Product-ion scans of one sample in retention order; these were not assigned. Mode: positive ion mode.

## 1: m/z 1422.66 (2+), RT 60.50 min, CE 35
795.715[28]; 1451.554[29]; 1586.987[68]; 1675.592[38];
1770.607[26]; 1834.808[30]; 1838.697[205]; 1858.676[78];
1869.703[66]; 1887.130[32]; 1902.507[28]; 1927.824[141];
1929.741[31]; 1934.589[160]; 1936.419[44]; 1940.122[30];
1952.367[177]; 1956.002[39]; 1958.994[41]; 1961.047[300];
1963.225[945]; 1964.273[151]; 1966.864[53]; 1975.732[34];
1977.662[565]; 1978.947[461]; 1982.566[26]; 1985.818[54];
1987.109[106]; 1988.714[1000]; 1989.914[987]; 1994.278[111];
1995.761[204]; 1997.301[123]; 1998.124[36]; 1999.224[27]

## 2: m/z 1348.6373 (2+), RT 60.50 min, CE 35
647.457[40]; 757.255[25]; 905.660[25]; 995.230[27];
1200.397[25]; 1330.853[45]; 1492.342[46]; 1803.234[49];
1841.698[146]; 1844.644[79]; 1855.085[33]; 1892.368[53];
1895.950[441]; 1901.881[89]; 1906.155[106]; 1915.646[61];
1921.364[101]; 1929.314[206]; 1932.946[333]; 1934.322[50];
1939.827[40]; 1940.487[53]; 1951.702[126]; 1957.370[59];
1958.614[139]; 1959.729[48]; 1968.186[765]; 1981.912[1000];
1983.764[127]; 1986.130[934]; 1987.127[40]; 1990.475[46];
1992.017[74]; 1994.251[38]; 1997.119[29]; 1999.589[188]

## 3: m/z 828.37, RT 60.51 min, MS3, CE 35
390.062[41]; 475.454[188]; 513.125[167]; 517.495[105];
602.369[360]; 616.201[63]; 665.668[104]; 670.554[399];
715.355[1000]; 729.311[37]; 783.129[84]; 783.836[59];
800.259[298]

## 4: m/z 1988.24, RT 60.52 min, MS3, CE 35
1108.479[20]; 1696.868[21]; 1774.149[29]; 1811.593[125];
1825.779[40]; 1835.508[30]; 1872.498[68]; 1880.893[37];
1886.182[40]; 1893.355[67]; 1899.415[1000]; 1903.442[370];
1905.474[283]; 1906.705[23]; 1926.650[103]; 1931.326[21];
1937.098[665]; 1945.350[125]; 1946.251[220]; 1949.169[700];
1952.732[145]; 1954.792[32]; 1961.138[44]; 1961.895[279];
1965.378[856]; 1966.406[60]; 1969.253[27]; 1969.985[304];
1976.304[22]; 1978.581[309]; 1980.982[99]; 1982.027[160];
1982.928[74]

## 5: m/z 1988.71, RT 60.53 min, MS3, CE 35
1820.685[258]; 1858.212[30]; 1882.338[34]; 1916.796[24];
1933.947[100]; 1937.818[20]; 1940.538[67]; 1941.804[28];
1948.139[46]; 1951.230[42]; 1951.896[98]; 1956.481[444];
1960.119[103]; 1968.982[28]; 1970.252[31]; 1971.233[1000];
1972.847[35]; 1976.467[22]; 1978.688[30]; 1981.655[26];
1983.369[51]; 1984.769[20]

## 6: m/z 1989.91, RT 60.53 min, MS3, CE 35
1824.470[43]; 1855.228[28]; 1858.889[22]; 1884.906[156];
1901.530[42]; 1914.615[32]; 1924.851[221]; 1930.960[24];
1933.444[189]; 1942.646[119]; 1946.411[109]; 1958.264[117];
1959.092[99]; 1959.820[143]; 1962.304[1000]; 1963.136[32];
1967.713[23]; 1969.283[128]; 1975.874[33]; 1978.101[79];
1979.012[26]; 1984.872[404]; 1987.516[73]

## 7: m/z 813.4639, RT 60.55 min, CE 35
260.327[22]; 351.137[25]; 381.219[27]; 403.485[26];
421.381[156]; 439.398[523]; 457.275[652]; 522.884[28];
569.673[22]; 571.623[22]; 579.455[75]; 597.288[360];
615.338[1000]; 632.911[110]; 681.659[26]; 695.497[92];
704.078[41]; 725.415[22]; 738.464[22]; 775.533[21];
795.586[26]; 797.534[78]

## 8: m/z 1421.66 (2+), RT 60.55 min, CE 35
978.001[24]; 1089.958[27]; 1289.981[29]; 1392.214[21];
1824.286[63]; 1832.021[21]; 1835.879[24]; 1841.431[48];
1860.395[42]; 1895.048[61]; 1913.399[47]; 1915.375[25];
1918.236[21]; 1926.833[22]; 1945.732[68]; 1948.109[35];
1952.513[107]; 1953.889[193]; 1957.064[244]; 1958.328[105];
1963.445[27]; 1964.153[29]; 1966.358[1000]; 1970.617[21];
1974.263[386]; 1979.759[48]; 1983.588[25]; 1991.642[40];
1994.257[22]; 1999.189[44]

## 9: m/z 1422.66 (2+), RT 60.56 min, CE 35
1190.132[20]; 1829.784[55]; 1846.967[21]; 1860.092[22];
1866.009[25]; 1886.644[51]; 1924.648[409]; 1926.963[26];
1927.786[22]; 1930.588[32]; 1931.939[82]; 1949.316[366];
1959.296[68]; 1961.362[344]; 1966.824[25]; 1969.666[91];
1970.857[129]; 1973.859[60]; 1977.368[60]; 1981.990[25];
1990.974[339]; 1991.684[1000]; 1998.384[87]; 1999.114[41]

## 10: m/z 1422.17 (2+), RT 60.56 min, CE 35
1090.360[22]; 1189.935[33]; 1191.280[35]; 1290.177[52];
1422.177[106]; 1754.675[38]; 1902.546[23]; 1912.091[489];
1914.251[214]; 1916.085[94]; 1923.558[30]; 1943.870[48];
1950.794[63]; 1954.739[35]; 1957.081[26]; 1960.777[254];
1964.254[81]; 1968.347[26]; 1971.232[30]; 1971.857[89];
1974.012[302]; 1984.454[51]; 1995.020[1000]; 1996.401[80];
1997.786[174]

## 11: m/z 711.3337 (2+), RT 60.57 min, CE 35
543.598[227]; 563.441[301]; 566.865[262]; 578.148[256];
579.587[424]; 595.107[267]; 597.398[260]; 612.320[475];
634.634[375]; 645.429[216]; 653.965[307]; 660.445[342];
683.364[273]; 692.483[615]; 693.428[1000]; 701.438[307];
762.866[419]; 765.564[256]; 786.187[296]; 804.982[214];
820.973[328]; 823.974[260]; 830.363[228]; 845.522[203];
881.312[366]; 905.189[308]; 909.822[498]; 926.409[342];
952.588[259]; 961.319[360]; 983.121[257]; 990.710[205];
1000.298[531]; 1001.091[232]; 1029.611[209]; 1176.668[347]

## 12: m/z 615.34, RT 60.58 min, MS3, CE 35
174.771[78]; 227.425[52]; 243.261[57]; 245.158[143];
291.243[427]; 311.273[140]; 323.066[109]; 324.898[230];
351.123[62]; 365.551[229]; 419.695[158]; 421.592[58];
431.702[270]; 438.823[99]; 439.756[426]; 457.428[327];
532.874[104]; 549.665[134]; 561.552[94]; 579.548[1000];
597.429[739]

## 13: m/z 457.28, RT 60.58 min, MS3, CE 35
149.126[50]; 160.915[41]; 205.211[82]; 245.548[66];
254.927[79]; 281.326[91]; 297.465[130]; 325.224[147];
337.313[73]; 345.839[61]; 347.255[107]; 353.278[112];
378.556[94]; 383.454[188]; 397.300[66]; 399.515[111];
411.277[55]; 421.379[1000]; 427.288[172]; 439.526[986]

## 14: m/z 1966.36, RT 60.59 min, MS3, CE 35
1360.876[21]; 1736.698[107]; 1738.505[59]; 1809.547[27];
1812.708[31]; 1835.176[91]; 1836.653[483]; 1845.812[24];
1874.717[42]; 1893.381[105]; 1894.697[1000]; 1896.672[30];
1900.638[86]; 1903.442[37]; 1905.336[541]; 1909.960[22];
1913.970[286]; 1915.641[21]; 1919.941[128]; 1921.038[315];
1923.925[25]; 1928.563[151]; 1935.102[100]; 1944.460[117];
1950.461[21]; 1955.763[139]; 1957.888[74]; 1960.821[86];
1961.683[63]

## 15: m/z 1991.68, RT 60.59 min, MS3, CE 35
1869.417[96]; 1871.911[59]; 1885.386[25]; 1889.198[112];
1907.223[27]; 1915.075[105]; 1919.294[43]; 1928.475[84];
1934.419[64]; 1940.287[404]; 1946.040[27]; 1949.533[165];
1958.498[31]; 1965.510[92]; 1970.550[1000]; 1974.184[41];
1975.667[62]; 1977.740[82]; 1983.218[31]; 1984.538[21];
1989.009[165]

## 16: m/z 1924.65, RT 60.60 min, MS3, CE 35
733.923[68]; 1648.118[38]; 1684.904[24]; 1708.219[58];
1717.257[25]; 1722.744[24]; 1762.940[32]; 1775.330[38];
1777.718[120]; 1784.807[29]; 1789.902[448]; 1805.893[63];
1807.524[93]; 1814.051[30]; 1822.193[33]; 1837.334[198];
1856.570[234]; 1860.192[109]; 1862.196[50]; 1876.404[65];
1877.343[34]; 1882.015[591]; 1882.745[95]; 1886.738[47];
1889.752[178]; 1890.483[1000]; 1891.124[22]; 1894.811[57];
1895.533[275]; 1898.796[959]; 1910.023[384]; 1915.817[115];
1917.729[20]; 1921.656[81]; 1922.275[25]

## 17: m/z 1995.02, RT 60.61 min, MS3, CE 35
1796.668[48]; 1847.404[42]; 1867.970[206]; 1881.850[121];
1891.744[67]; 1898.207[182]; 1901.841[22]; 1906.313[72];
1910.866[42]; 1922.368[26]; 1924.927[316]; 1926.190[42];
1934.024[291]; 1945.924[103]; 1950.625[71]; 1954.222[1000];
1955.362[72]; 1956.270[24]; 1959.031[89]; 1961.417[622];
1962.737[84]; 1963.549[175]; 1964.231[22]; 1967.865[141];
1969.897[35]; 1973.434[289]; 1979.361[172]; 1980.576[36];
1981.521[59]; 1985.364[163]; 1986.093[35]; 1987.691[26];
1989.666[48]; 1990.447[78]; 1991.670[426]; 1993.198[21]

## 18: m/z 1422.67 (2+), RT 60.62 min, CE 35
1035.215[27]; 1143.907[21]; 1191.264[24]; 1290.174[25];
1769.630[39]; 1866.664[33]; 1867.627[20]; 1895.252[147];
1896.821[35]; 1934.011[301]; 1934.636[65]; 1938.256[33];
1951.378[32]; 1959.262[619]; 1961.202[30]; 1961.848[58];
1966.630[1000]; 1968.761[48]; 1971.621[43]; 1975.542[309];
1981.369[33]; 1983.093[252]; 1984.304[29]; 1987.261[72];
1991.284[105]; 1993.201[50]; 1994.722[303]; 1998.688[62];
1999.309[252]; 1999.964[206]

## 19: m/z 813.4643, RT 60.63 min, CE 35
259.166[44]; 260.990[38]; 263.259[37]; 351.292[65];
365.204[61]; 379.462[61]; 381.387[73]; 399.446[91];
403.323[43]; 404.461[35]; 409.383[83]; 421.425[279];
422.136[41]; 427.225[32]; 439.411[733]; 457.297[782];
526.492[34]; 559.724[35]; 561.527[61]; 567.775[65];
579.235[117]; 589.420[53]; 597.400[476]; 615.271[1000];
632.970[228]; 633.693[56]; 681.384[100]; 683.144[72];
695.521[177]; 726.742[50]; 733.693[47]; 747.872[35];
763.348[44]; 781.547[149]; 795.363[154]; 801.856[101]

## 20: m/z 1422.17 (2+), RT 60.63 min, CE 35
1190.094[20]; 1289.878[26]; 1796.475[150]; 1814.350[199];
1861.873[28]; 1878.103[49]; 1879.956[97]; 1882.823[100];
1887.160[270]; 1892.418[36]; 1895.025[127]; 1897.730[509];
1907.010[189]; 1907.837[84]; 1909.573[31]; 1927.400[88];
1935.960[371]; 1944.385[38]; 1962.202[240]; 1966.348[49];
1968.165[546]; 1969.651[50]; 1971.535[29]; 1972.994[413];
1973.726[193]; 1974.447[488]; 1975.438[55]; 1978.620[1000];
1982.275[59]; 1985.430[425]; 1994.188[97]; 1998.058[181]

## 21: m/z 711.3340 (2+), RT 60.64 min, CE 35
255.218[154]; 404.302[504]; 446.136[248]; 452.075[271];
489.326[168]; 571.606[360]; 580.236[223]; 581.725[238];
587.426[158]; 596.378[176]; 597.696[310]; 604.309[251];
612.424[192]; 631.585[177]; 637.273[343]; 667.184[220];
674.281[288]; 676.364[193]; 680.567[232]; 682.853[207];
688.962[147]; 692.521[852]; 693.466[1000]; 698.777[405];
702.024[264]; 761.445[231]; 834.845[378]; 851.230[262];
854.889[361]; 888.359[147]; 909.646[193]; 926.654[151];
992.002[144]; 1027.974[145]; 1061.085[155]; 1169.627[146]

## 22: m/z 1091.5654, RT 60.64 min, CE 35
473.447[157]; 494.330[618]; 577.761[320]; 607.400[278];
613.355[397]; 623.147[247]; 635.547[122]; 671.045[63];
684.430[109]; 734.437[113]; 740.234[502]; 778.452[496];
785.714[162]; 799.515[860]; 847.005[273]; 883.536[183];
890.686[228]; 897.634[83]; 904.792[113]; 926.803[547];
931.656[301]; 941.791[237]; 943.579[232]; 958.972[239];
959.862[218]; 977.616[147]; 985.109[1000]; 1002.567[579];
1044.425[223]; 1046.864[327]; 1047.811[179]; 1058.888[192];
1072.620[376]; 1073.781[73]

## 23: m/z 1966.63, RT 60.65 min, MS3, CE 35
681.929[21]; 1525.543[21]; 1821.041[397]; 1822.911[50];
1832.294[29]; 1851.565[33]; 1890.117[22]; 1916.626[89];
1918.388[21]; 1921.850[83]; 1938.424[374]; 1942.825[298];
1946.820[349]; 1951.362[124]; 1954.208[89]; 1955.752[241];
1958.373[115]; 1960.950[1000]

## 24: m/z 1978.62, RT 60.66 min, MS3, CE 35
1727.174[102]; 1834.879[22]; 1839.981[44]; 1866.880[44];
1871.128[148]; 1872.258[23]; 1879.118[198]; 1884.232[43];
1885.864[96]; 1887.824[32]; 1906.338[27]; 1915.607[233];
1920.796[44]; 1923.698[24]; 1928.926[683]; 1929.881[142];
1932.374[64]; 1938.580[178]; 1943.922[92]; 1948.423[106];
1951.989[1000]; 1956.050[55]; 1957.243[87]; 1959.317[691];
1960.033[458]; 1964.931[40]; 1968.502[22]; 1969.103[300];
1970.038[54]; 1973.167[130]; 1976.245[21]

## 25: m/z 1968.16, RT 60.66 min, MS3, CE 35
1846.601[154]; 1870.791[66]; 1875.005[46]; 1901.084[66];
1909.407[25]; 1911.752[48]; 1913.127[46]; 1924.157[38];
1927.272[79]; 1929.807[136]; 1934.916[31]; 1948.298[25];
1959.761[25]; 1963.118[64]; 1963.985[1000]

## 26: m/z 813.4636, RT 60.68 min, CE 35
258.720[42]; 345.422[102]; 363.351[85]; 381.225[78];
393.335[124]; 399.292[40]; 403.774[74]; 422.999[255];
439.397[389]; 457.441[990]; 485.368[128]; 500.728[91];
543.346[53]; 579.651[26]; 584.454[123]; 597.546[251];
607.451[60]; 615.304[1000]; 633.214[221]; 649.964[87];
651.271[102]; 655.581[161]; 681.539[424]; 691.410[86];
694.422[36]; 695.537[764]; 696.895[185]; 700.775[117];
712.689[317]; 727.211[75]; 736.994[30]; 740.636[142];
770.985[112]; 792.049[111]; 794.741[51]

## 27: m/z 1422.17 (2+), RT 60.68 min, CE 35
977.981[30]; 1078.360[39]; 1189.853[64]; 1290.164[59];
1631.483[31]; 1831.853[35]; 1855.016[55]; 1860.004[36];
1877.526[110]; 1880.181[67]; 1883.044[25]; 1888.810[29];
1903.197[34]; 1906.253[447]; 1910.122[184]; 1920.156[206];
1922.705[39]; 1934.557[288]; 1936.321[161]; 1936.980[293];
1938.359[305]; 1958.319[94]; 1961.924[157]; 1962.736[35];
1972.324[211]; 1973.832[216]; 1976.779[215]; 1978.892[26];
1979.620[56]; 1980.887[84]; 1984.445[1000]; 1987.994[114];
1993.600[37]; 1996.717[67]; 1997.387[75]; 1998.607[133]

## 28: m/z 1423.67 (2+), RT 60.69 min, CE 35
1236.486[31]; 1800.220[47]; 1826.069[36]; 1832.099[539];
1873.756[36]; 1879.424[42]; 1885.352[31]; 1889.931[99];
1911.061[136]; 1917.090[35]; 1920.582[33]; 1922.209[50];
1930.012[29]; 1936.218[226]; 1937.572[57]; 1939.154[336];
1943.192[33]; 1944.135[34]; 1947.967[476]; 1949.290[31];
1950.280[31]; 1952.846[58]; 1957.656[44]; 1959.240[345];
1960.974[30]; 1962.868[75]; 1968.813[1000]; 1976.180[238];
1983.276[34]; 1986.638[83]; 1989.833[490]; 1993.380[333];
1994.556[365]; 1995.847[39]; 1996.941[328]; 1998.356[29]

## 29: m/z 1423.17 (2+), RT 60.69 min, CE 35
1189.960[55]; 1191.033[50]; 1291.207[75]; 1531.798[38];
1794.735[38]; 1808.589[91]; 1859.748[69]; 1862.996[43];
1870.290[156]; 1874.032[46]; 1902.256[95]; 1908.995[39];
1911.798[114]; 1912.993[75]; 1918.737[80]; 1925.718[80];
1928.412[86]; 1933.401[76]; 1938.760[210]; 1939.370[142];
1949.141[53]; 1950.589[316]; 1952.674[44]; 1955.032[114];
1959.556[385]; 1970.281[84]; 1972.722[45]; 1978.847[120];
1982.231[458]; 1986.318[265]; 1987.384[171]; 1990.036[1000];
1992.413[36]; 1993.342[51]; 1995.935[146]; 1999.072[69]

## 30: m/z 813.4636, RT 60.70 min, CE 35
263.313[31]; 351.094[26]; 381.419[29]; 403.368[21];
404.035[20]; 421.431[139]; 439.397[378]; 440.242[75];
457.277[594]; 458.367[159]; 579.562[67]; 580.439[66];
597.246[272]; 598.475[81]; 615.290[1000]; 616.380[311];
633.001[106]; 633.920[54]

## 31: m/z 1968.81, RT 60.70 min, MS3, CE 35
1705.588[49]; 1733.901[38]; 1766.860[92]; 1784.439[36];
1825.975[56]; 1826.982[107]; 1832.328[1000]; 1840.739[298];
1844.694[129]; 1870.458[35]; 1879.289[55]; 1885.318[41];
1889.797[70]; 1892.522[140]; 1897.493[84]; 1905.924[670];
1923.921[343]; 1925.373[122]; 1926.817[32]; 1929.184[724];
1930.239[270]; 1931.188[82]; 1932.147[56]; 1935.460[49];
1939.548[144]; 1942.762[87]; 1947.277[55]; 1950.685[496];
1951.817[333]; 1954.870[132]; 1956.567[100]; 1959.053[396];
1960.201[332]; 1961.758[94]; 1962.930[105]; 1966.059[75]

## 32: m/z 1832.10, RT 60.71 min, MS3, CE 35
680.790[33]; 1583.003[105]; 1615.902[48]; 1657.134[51];
1704.011[285]; 1710.379[39]; 1734.459[116]; 1742.098[317];
1744.765[41]; 1745.628[866]; 1747.085[44]; 1776.974[766];
1797.172[117]; 1806.000[30]; 1813.171[1000]; 1815.437[30];
1826.356[71]

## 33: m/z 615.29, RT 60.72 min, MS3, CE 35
267.556[193]; 302.604[189]; 343.479[193]; 439.491[206];
579.422[1000]; 597.561[298]

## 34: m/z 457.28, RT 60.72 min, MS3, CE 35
237.007[705]; 305.445[1000]; 363.341[651]; 439.412[471]

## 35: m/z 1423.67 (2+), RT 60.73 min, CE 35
1278.272[27]; 1405.976[22]; 1661.445[26]; 1799.810[36];
1804.515[20]; 1825.677[57]; 1847.770[44]; 1859.671[31];
1867.942[181]; 1879.244[56]; 1880.391[86]; 1909.226[152];
1910.727[38]; 1914.203[52]; 1922.731[49]; 1932.552[142];
1933.473[34]; 1937.614[173]; 1938.755[139]; 1943.889[85];
1947.861[81]; 1949.501[36]; 1952.679[23]; 1954.967[31];
1960.142[38]; 1963.059[56]; 1970.214[113]; 1971.857[1000];
1973.619[24]; 1976.795[33]; 1983.534[63]; 1985.592[21];
1987.995[674]; 1989.093[351]; 1993.811[771]; 1999.307[126]

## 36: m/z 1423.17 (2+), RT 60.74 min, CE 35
1769.794[33]; 1785.875[36]; 1816.695[66]; 1843.447[35];
1878.736[30]; 1899.058[481]; 1903.137[29]; 1922.820[26];
1927.057[49]; 1929.253[88]; 1930.219[27]; 1932.365[108];
1933.600[39]; 1940.599[118]; 1944.141[69]; 1948.127[240];
1950.278[31]; 1952.281[119]; 1958.174[220]; 1959.898[36];
1964.053[30]; 1965.832[119]; 1968.549[99]; 1970.239[23];
1971.423[122]; 1976.541[50]; 1978.689[248]; 1980.154[228];
1981.669[1000]; 1983.562[58]; 1985.393[60]; 1991.596[41];
1992.850[62]; 1996.447[111]; 1998.058[301]; 1999.928[102]

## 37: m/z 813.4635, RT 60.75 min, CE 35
263.217[40]; 277.054[22]; 339.014[35]; 351.389[37];
365.308[21]; 381.360[22]; 393.222[21]; 421.327[254];
422.446[29]; 439.274[516]; 440.435[164]; 457.272[670];
458.290[367]; 488.473[25]; 579.444[73]; 580.514[39];
597.343[494]; 598.481[58]; 605.898[46]; 614.661[37];
615.356[1000]; 616.380[430]; 617.633[39]; 633.047[158];
634.324[103]; 651.129[51]; 699.587[29]; 752.484[27];
768.119[23]

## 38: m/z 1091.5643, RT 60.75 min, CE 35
632.563[517]; 751.801[1000]; 766.854[481]; 830.231[356];
1004.242[339]; 1025.481[540]

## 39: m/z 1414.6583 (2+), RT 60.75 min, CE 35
1783.440[115]; 1838.375[107]; 1840.082[81]; 1844.892[126];
1851.135[768]; 1857.823[75]; 1859.318[1000]; 1861.087[399];
1876.504[158]; 1899.971[90]; 1905.553[104]; 1907.613[78];
1924.333[116]; 1929.595[507]; 1936.729[197]; 1938.886[110];
1945.787[403]; 1948.135[216]; 1958.227[751]; 1960.909[93];
1963.055[399]; 1964.125[282]; 1971.183[215]; 1973.050[115];
1974.140[106]; 1978.623[440]; 1981.570[841]; 1983.284[449];
1987.224[102]; 1987.909[126]; 1989.987[238]; 1991.512[197];
1994.516[521]; 1996.771[105]; 1997.694[257]; 1998.696[223]

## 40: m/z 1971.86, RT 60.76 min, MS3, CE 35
1743.365[39]; 1746.951[84]; 1877.500[29]; 1892.287[264];
1904.433[130]; 1905.861[29]; 1910.096[30]; 1921.775[25];
1930.097[49]; 1939.819[38]; 1951.641[31]; 1961.460[92];
1963.999[281]; 1965.301[178]; 1967.432[1000]; 1969.409[176]

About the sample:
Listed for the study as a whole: food metagenome, blank sample
MS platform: LTQ-FT (Thermo Fisher Scientific)
Sample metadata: food: Natto; organism: food metagenome
Data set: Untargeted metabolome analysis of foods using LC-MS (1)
